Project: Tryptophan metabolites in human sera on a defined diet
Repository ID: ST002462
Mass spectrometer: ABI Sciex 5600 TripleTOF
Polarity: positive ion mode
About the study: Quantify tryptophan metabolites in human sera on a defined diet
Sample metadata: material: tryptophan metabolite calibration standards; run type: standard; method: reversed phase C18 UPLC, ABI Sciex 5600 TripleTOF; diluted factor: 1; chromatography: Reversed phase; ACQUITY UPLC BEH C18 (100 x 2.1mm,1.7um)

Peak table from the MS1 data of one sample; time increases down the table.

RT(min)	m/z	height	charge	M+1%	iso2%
8.78	211.121	1.1e2	-	-	-
8.78	168.084	1.1e2	-	-	-
8.78	132.000	8.0e1	-	-	-
8.78	155.986	6.5e1	-	-	-
8.82	235.125	9.3e1	-	-	-
8.82	97.073	4.7e1	-	-	-
8.86	215.151	2.1e2	-	-	-
8.86	153.107	2.1e2	-	-	-
8.86	140.002	2.1e2	-	-	-
8.86	132.975	1.9e2	-	-	-
8.86	209.966	1.8e2	-	-	-
8.86	116.984	1.8e2	-	-	-
8.86	167.089	1.8e2	-	-	-
8.86	200.096	1.8e2	-	-	-
8.86	253.211	1.6e2	-	-	-
8.86	116.081	1.6e2	-	-	-
8.86	201.094	1.5e2	-	-	-
8.86	191.958	1.5e2	-	-	-
8.86	191.128	1.5e2	-	-	-
8.86	134.085	1.5e2	-	-	-
8.86	111.127	1.5e2	-	-	-
8.86	218.891	1.4e2	-	-	-
8.86	135.940	1.3e2	-	-	-
8.86	127.986	1.3e2	-	-	-
8.86	115.099	1.3e2	-	-	-
8.86	198.100	1.3e2	-	-	-
8.86	174.099	1.2e2	-	-	-
8.86	196.908	1.2e2	-	-	-
8.86	167.126	1.2e2	-	-	-
8.86	156.058	1.1e2	-	-	-
8.86	104.080	9.8e1	-	-	-
8.86	172.116	8.3e1	-	-	-
8.86	153.073	8.3e1	-	-	-
8.86	133.041	7.7e1	-	-	-
8.89	132.078	1.2e2	-	-	-
8.89	214.920	7.4e1	-	-	-
8.93	144.998	1.5e2	-	-	-
8.93	130.099	1.3e2	-	-	-
8.93	139.979	1.1e2	-	-	-
8.93	192.159	9.7e1	-	-	-
8.93	145.048	5.3e1	-	-	-
8.97	67.033	8.9e1	-	-	-
8.97	185.113	8.9e1	-	-	-
8.97	195.122	7.5e1	-	-	-
8.97	184.982	6.5e1	-	-	-
8.97	156.083	5.6e1	-	-	-
8.97	255.154	5.2e1	-	-	-
9.01	351.351	2.4e2	-	-	-
9.01	236.197	2.3e2	-	-	-
9.01	155.126	2.3e2	-	-	-
9.01	220.205	2.0e2	-	-	-
9.01	262.889	2.0e2	-	-	-
9.01	230.128	1.9e2	-	-	-
9.01	224.095	1.6e2	-	-	-
9.01	107.094	1.4e2	-	-	-
9.01	123.110	1.3e2	-	-	-
9.01	253.940	1.3e2	-	-	-
9.01	87.950	1.3e2	-	-	-
9.01	241.136	1.3e2	-	-	-
9.01	96.669	1.2e2	-	-	-
9.01	139.974	9.9e1	-	-	-
9.01	188.076	9.5e1	-	-	-
9.01	104.966	9.4e1	-	-	-
9.01	137.977	7.8e1	-	-	-
9.01	151.937	7.2e1	-	-	-
9.01	196.936	7.0e1	-	-	-
9.01	105.964	7.0e1	-	-	-
9.01	102.021	6.3e1	-	-	-
9.05	353.363	2.1e2	-	-	-
9.05	235.196	2.1e2	-	-	-
9.05	413.321	2.0e2	-	-	-
9.05	371.150	1.5e2	-	-	-
9.05	181.952	1.4e2	-	-	-
9.05	111.090	1.3e2	-	-	-
9.05	155.098	1.2e2	-	-	-
9.05	141.997	9.5e1	-	-	-
9.05	199.118	8.6e1	-	-	-
9.05	239.265	8.2e1	-	-	-
9.05	225.939	8.2e1	-	-	-
9.05	351.145	8.1e1	-	-	-
9.05	185.005	7.8e1	-	-	-
9.05	123.128	7.7e1	-	-	-
9.05	311.184	7.3e1	-	-	-
9.05	143.121	6.8e1	-	-	-
9.05	152.085	6.7e1	-	-	-
9.05	267.190	6.4e1	-	-	-
9.05	230.917	6.3e1	-	-	-
9.05	237.969	6.1e1	-	-	-
9.05	72.086	6.0e1	-	-	-
9.09	99.959	2.2e2	-	-	-
9.09	140.107	2.2e2	-	-	-
9.09	107.960	2.1e2	-	-	-
9.09	179.126	2.1e2	-	-	-
9.09	218.955	2.0e2	-	-	-
9.09	229.166	1.9e2	-	-	-
9.09	181.142	1.9e2	-	-	-
9.09	176.992	1.8e2	-	-	-
9.09	169.116	1.7e2	-	-	-
9.09	211.121	1.7e2	-	-	-
9.09	237.175	1.7e2	-	-	-
9.09	110.019	1.6e2	-	-	-
9.09	218.132	1.5e2	-	-	-
9.09	197.936	1.5e2	-	-	-
9.09	165.109	1.5e2	-	-	-
9.09	133.942	1.4e2	-	-	-
9.09	153.071	1.4e2	-	-	-
9.09	137.110	1.3e2	-	-	-
9.09	183.100	1.3e2	-	-	-
9.09	200.187	1.2e2	-	-	-
9.09	184.906	1.2e2	-	-	-
9.09	147.059	1.2e2	-	-	-
9.09	151.091	1.2e2	-	-	-
9.09	166.105	1.0e2	-	-	-
9.09	82.020	9.9e1	-	-	-
9.09	84.088	9.1e1	-	-	-
9.09	355.153	8.9e1	-	-	-
9.09	123.054	8.8e1	-	-	-
9.09	204.992	8.5e1	-	-	-
9.09	95.981	7.8e1	-	-	-
9.09	95.057	7.7e1	-	-	-
9.09	169.139	7.7e1	-	-	-
9.09	213.914	7.2e1	-	-	-
9.09	108.054	5.7e1	-	-	-
9.09	183.119	5.3e1	-	-	-
9.12	245.911	1.9e2	-	-	-
9.12	260.916	1.1e2	-	-	-
9.16	279.191	1.7e2	-	-	-
9.16	237.137	1.0e2	-	-	-
9.16	223.122	8.3e1	-	-	-
9.20	197.982	3.5e1	-	-	-
9.24	148.949	1.4e2	-	-	-
9.24	270.309	1.4e2	-	-	-
9.24	160.974	1.2e2	-	-	-
9.24	164.160	6.9e1	-	-	-
9.24	274.121	6.6e1	-	-	-
9.24	185.176	4.6e1	-	-	-
9.28	193.105	7.1e1	-	-	-
9.28	88.084	5.5e1	-	-	-
9.28	149.077	5.1e1	-	-	-
9.28	180.122	4.0e1	-	-	-
9.32	174.132	7.5e1	-	-	-
9.32	138.142	7.5e1	-	-	-
9.35	220.208	1.3e2	-	-	-
9.35	253.136	1.0e2	-	-	-
9.35	270.314	9.7e1	-	-	-
9.35	143.097	9.3e1	-	-	-
9.35	163.129	5.4e1	-	-	-
9.35	80.945	4.5e1	-	-	-
9.35	137.147	3.8e1	-	-	-
9.39	156.117	1.2e2	-	-	-
9.39	258.920	1.1e2	-	-	-
9.39	241.914	1.1e2	-	-	-
9.39	132.016	1.1e2	-	-	-
9.39	139.090	9.9e1	-	-	-
9.39	196.933	5.9e1	-	-	-
9.43	199.119	1.2e2	-	-	-
9.43	56.015	7.1e1	-	-	-
9.43	194.102	5.7e1	-	-	-
9.47	186.243	1.5e2	-	-	-
9.51	261.162	1.1e2	-	-	-
9.51	109.075	4.9e1	-	-	-
9.51	133.115	4.9e1	-	-	-
9.55	115.951	2.3e2	-	-	-
9.55	135.941	2.2e2	-	-	-
9.55	104.018	1.4e2	-	-	-
9.58	177.183	2.1e2	-	-	-
9.58	201.096	8.5e1	-	-	-
9.58	367.345	7.6e1	-	-	-
9.58	178.181	6.9e1	-	-	-
9.62	258.917	2.4e2	-	-	-
9.62	273.203	2.3e2	-	-	-
9.62	171.119	2.2e2	-	-	-
9.62	234.011	2.2e2	-	-	-
9.62	194.140	2.1e2	-	-	-
9.62	393.346	2.1e2	-	-	-
9.62	358.245	2.0e2	-	-	-
9.62	183.122	2.0e2	-	-	-
9.62	251.153	1.9e2	-	-	-
9.62	186.005	1.8e2	-	-	-
9.62	271.297	1.8e2	-	-	-
9.62	371.362	1.7e2	-	-	-
9.62	221.142	1.7e2	-	-	-
9.62	225.985	1.7e2	-	-	-
9.62	219.923	1.7e2	-	-	-
9.62	229.243	1.6e2	-	-	-
9.62	275.923	1.4e2	-	-	-
9.62	258.126	1.4e2	-	-	-
9.62	153.071	1.3e2	-	-	-
9.62	181.142	1.3e2	-	-	-
9.62	158.134	1.2e2	-	-	-
9.62	116.976	1.2e2	-	-	-
9.62	191.957	1.2e2	-	-	-
9.62	184.904	1.2e2	-	-	-
9.62	131.130	1.1e2	-	-	-
9.62	351.145	1.1e2	-	-	-
9.62	161.114	1.0e2	-	-	-
9.62	217.027	9.6e1	-	-	-
9.62	197.937	9.5e1	-	-	-
9.62	277.171	8.9e1	-	-	-
9.62	239.264	8.7e1	-	-	-
